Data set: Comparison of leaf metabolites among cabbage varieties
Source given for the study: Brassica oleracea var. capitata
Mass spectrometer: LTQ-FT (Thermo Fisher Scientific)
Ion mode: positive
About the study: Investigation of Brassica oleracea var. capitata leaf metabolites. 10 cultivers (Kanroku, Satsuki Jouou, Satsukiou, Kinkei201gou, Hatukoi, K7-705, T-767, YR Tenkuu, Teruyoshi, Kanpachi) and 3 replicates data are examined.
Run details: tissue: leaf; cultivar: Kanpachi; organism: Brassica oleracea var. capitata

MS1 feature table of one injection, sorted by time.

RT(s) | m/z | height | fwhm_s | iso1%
2893 | 540.928 | 7.4e3 | 11 | -
2893 | 554.186 | 7.1e3 | 19 | -
2895 | 266.232 | 1.9e4 | 36 | -
2896 | 382.029 | 2.8e4 | 28 | -
2898 | 716.553 | 2.4e4 | 17 | -
2900 | 1124.721 | 3.2e4 | 138 | 43
2900 | 818.413 | 1.5e4 | 9 | -
2900 | 497.111 | 9.6e3 | 17 | -
2902 | 381.035 | 4.1e4 | 28 | -
2902 | 609.237 | 9.7e3 | 39 | -
2902 | 376.051 | 6.0e3 | 15 | -
2904 | 718.574 | 3.6e4 | 54 | -
2904 | 469.353 | 2.5e4 | 25 | -
2904 | 380.037 | 2.4e4 | 20 | -
2904 | 1118.763 | 1.2e4 | 25 | -
2904 | 579.366 | 9.6e3 | 11 | -
2904 | 1102.768 | 9.2e3 | 19 | -
2904 | 596.392 | 8.7e3 | 11 | -
2904 | 640.515 | 7.5e3 | 28 | -
2906 | 738.549 | 2.0e4 | 51 | -
2906 | 717.537 | 1.6e4 | 71 | -
2906 | 897.628 | 1.1e4 | 47 | -
2906 | 717.602 | 7.5e3 | 38 | -
2906 | 1123.794 | 7.3e3 | 13 | -
2908 | 621.271 | 1.1e4 | 52 | -
2908 | 1124.539 | 8.4e3 | 26 | -
2908 | 607.291 | 7.1e3 | 11 | -
2910 | 309.997 | 2.9e4 | 46 | -
2910 | 1325.845 | 1.9e4 | 56 | -
2910 | 378.049 | 1.0e4 | 99 | -
2912 | 716.584 | 3.7e4 | 49 | -
2912 | 376.022 | 2.0e4 | 21 | -
2912 | 1432.125 | 1.8e4 | 26 | 80
2912 | 1121.734 | 1.1e4 | 23 | -
2912 | 726.299 | 8.8e3 | 17 | -
2912 | 1139.732 | 8.8e3 | 30 | -
2912 | 235.187 | 5.1e3 | 21 | -
2914 | 308.000 | 3.2e4 | 23 | -
2914 | 716.597 | 1.8e4 | 38 | -
2914 | 1123.535 | 1.6e4 | 28 | -
2914 | 1121.642 | 1.5e4 | 45 | -
2914 | 716.509 | 1.4e4 | 28 | -
2914 | 1101.633 | 1.2e4 | 11 | -
2914 | 717.556 | 1.2e4 | 28 | -
2914 | 223.536 | 1.1e4 | 23 | -
2914 | 540.925 | 4.6e3 | 13 | -
2917 | 327.271 | 3.0e4 | 32 | -
2917 | 1326.847 | 1.3e4 | 28 | -
2917 | 235.173 | 1.3e4 | 61 | -
2917 | 1085.693 | 1.0e4 | 13 | -
2919 | 1324.841 | 2.0e4 | 47 | -
2919 | 710.447 | 1.1e4 | 9 | -
2919 | 788.545 | 1.1e4 | 19 | -
2919 | 810.956 | 9.9e3 | 71 | -
2919 | 671.464 | 9.8e3 | 11 | -
2919 | 311.994 | 9.3e3 | 33 | -
2921 | 308.000 | 3.4e4 | 17 | -
2921 | 1124.721 | 3.1e4 | 9 | -
2921 | 698.448 | 2.4e4 | 19 | -
2921 | 309.997 | 1.9e4 | 9 | -
2921 | 693.421 | 1.8e4 | 11 | -
2921 | 1107.672 | 8.6e3 | 21 | -
2921 | 1119.766 | 7.4e3 | 21 | -
2923 | 382.029 | 2.8e4 | 26 | -
2925 | 1065.638 | 3.0e4 | 54 | -
2925 | 235.165 | 2.4e4 | 17 | -
2925 | 1104.703 | 1.3e4 | 37 | -
2925 | 378.019 | 1.2e4 | 19 | -
2925 | 719.576 | 9.9e3 | 26 | -
2925 | 480.157 | 6.9e3 | 11 | -
2927 | 723.460 | 6.8e3 | 20 | -
2927 | 724.465 | 6.2e3 | 19 | -
2928 | 727.381 | 9.7e3 | 17 | -
2928 | 381.026 | 6.5e3 | 34 | -
2930 | 716.553 | 3.1e4 | 19 | -
2930 | 783.574 | 1.6e4 | 76 | -
2930 | 269.812 | 1.2e4 | 40 | -
2930 | 782.530 | 9.7e3 | 35 | -
2930 | 1140.699 | 9.4e3 | 17 | -
2930 | 1118.796 | 6.0e3 | 11 | -
2932 | 469.353 | 2.6e4 | 49 | -
2934 | 541.281 | 2.5e4 | 11 | -
2934 | 1139.730 | 8.8e3 | 15 | -
2936 | 641.271 | 1.2e4 | 76 | -
2936 | 377.046 | 1.2e4 | 26 | -
2936 | 1141.572 | 5.6e3 | 22 | -
2938 | 266.232 | 1.8e4 | 20 | -
2938 | 898.631 | 9.1e3 | 37 | -
2941 | 623.286 | 1.9e4 | 27 | -
2941 | 1142.659 | 1.6e4 | 24 | -
2941 | 818.913 | 1.3e4 | 39 | -
2943 | 381.035 | 4.2e4 | 26 | -
2943 | 619.529 | 1.1e4 | 47 | -
2943 | 726.298 | 7.6e3 | 26 | -
2945 | 308.000 | 2.9e4 | 22 | -
2945 | 235.165 | 2.4e4 | 18 | -
2945 | 376.051 | 8.2e3 | 84 | -
2945 | 1083.623 | 8.2e3 | 13 | -
2947 | 960.662 | 2.0e4 | 56 | -
2947 | 653.381 | 7.8e3 | 36 | -
